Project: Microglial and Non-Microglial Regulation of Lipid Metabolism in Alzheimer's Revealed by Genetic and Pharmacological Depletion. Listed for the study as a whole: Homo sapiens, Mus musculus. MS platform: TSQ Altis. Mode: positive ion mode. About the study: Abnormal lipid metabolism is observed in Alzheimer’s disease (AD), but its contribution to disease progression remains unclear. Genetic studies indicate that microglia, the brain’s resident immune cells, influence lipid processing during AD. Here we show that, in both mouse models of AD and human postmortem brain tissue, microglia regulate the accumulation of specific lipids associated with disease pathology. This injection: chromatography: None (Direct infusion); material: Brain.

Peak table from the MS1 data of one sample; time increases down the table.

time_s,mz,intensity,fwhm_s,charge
3,984.7,1.7e5,3,-
4,886.9,2.2e5,3,-
5,654.7,2.4e5,3,-
5,927.1,2.1e5,4,-
5,880.9,2.6e5,4,-
6,983.2,2.2e5,6,-
6,985.0,2.1e5,8,-
6,925.1,1.4e5,5,-
6,730.8,2.8e5,4,-
6,712.9,2.1e5,3,-
7,609.9,2.5e5,5,-
7,938.0,1.9e5,7,-
7,867.8,1.4e5,4,-
7,872.9,2.7e5,4,-
8,858.0,2.7e5,6,-
8,892.0,2.7e5,3,-
9,901.3,2.7e5,3,-
9,909.0,2.2e5,2,-
9,950.2,2.7e5,4,-
9,884.9,2.5e5,7,-
10,923.4,2.8e5,8,-
10,976.7,2.6e5,6,-
10,709.9,2.0e5,3,-
11,945.1,2.6e5,5,-
12,953.9,2.4e5,4,-
13,905.2,2.7e5,11,-
13,925.1,1.7e5,3,-
13,983.3,2.8e5,10,-
14,927.1,2.5e5,3,-
14,970.5,2.7e5,14,-
14,610.6,2.3e5,5,-
15,737.9,2.8e5,7,-
16,831.7,2.6e5,3,-
16,986.8,2.6e5,3,-
16,971.9,2.1e5,3,-
16,895.8,2.0e5,6,-
17,898.0,2.6e5,3,-
17,983.9,2.1e5,7,-
17,710.0,2.8e5,5,-
18,919.8,2.8e5,7,-
18,875.9,2.7e5,6,1
19,951.0,2.8e5,8,-
19,874.9,2.6e5,3,-
19,959.0,2.3e5,5,-
20,965.1,2.5e5,3,-
20,887.2,2.6e5,6,-
21,712.9,2.4e5,4,-
22,952.8,2.7e5,3,-
22,994.9,2.1e5,8,-
23,967.8,1.7e5,3,-
23,907.0,2.6e5,6,-
24,899.0,2.2e5,4,-
24,965.3,2.5e5,3,-
24,900.0,2.5e5,3,-
24,994.0,2.3e5,6,-
25,910.7,2.8e5,6,-
25,967.2,2.4e5,11,-
25,993.1,2.3e5,5,-
25,925.4,2.8e5,16,-
25,997.9,2.3e5,3,-
26,950.8,2.7e5,9,-
27,720.1,2.7e5,4,-
27,991.9,2.6e5,4,-
27,919.8,2.6e5,7,-
28,593.9,2.2e5,3,-
28,990.8,2.8e5,4,-
28,522.5,2.1e5,3,-
29,986.0,2.8e5,6,-
29,979.6,2.7e5,5,-
29,627.8,2.6e5,6,-
30,889.2,2.8e5,6,-
30,974.2,2.7e5,10,-
31,880.8,2.7e5,6,-
31,996.9,2.6e5,5,1
31,978.0,2.5e5,4,-
31,996.1,2.5e5,3,-
31,975.5,2.7e5,6,-
31,905.5,2.6e5,6,-
31,872.9,2.0e5,4,-
32,980.9,2.3e5,3,-
32,933.2,2.8e5,11,-
33,971.7,2.8e5,18,-
34,983.8,2.5e5,7,-
35,953.8,2.6e5,3,-
35,935.0,2.5e5,9,-
35,882.0,2.6e5,5,-
35,962.2,2.4e5,3,1
35,905.8,1.9e5,7,-
36,957.0,2.7e5,8,-
36,979.7,2.7e5,6,-
36,919.6,2.5e5,5,-
37,969.3,2.8e5,27,-
37,982.8,2.5e5,11,-
37,744.1,2.8e5,9,-
39,995.2,2.8e5,10,-
40,966.1,2.7e5,9,-
40,676.8,2.1e5,5,-
41,986.3,2.7e5,6,-
41,857.8,2.6e5,4,-
41,967.6,2.6e5,4,-
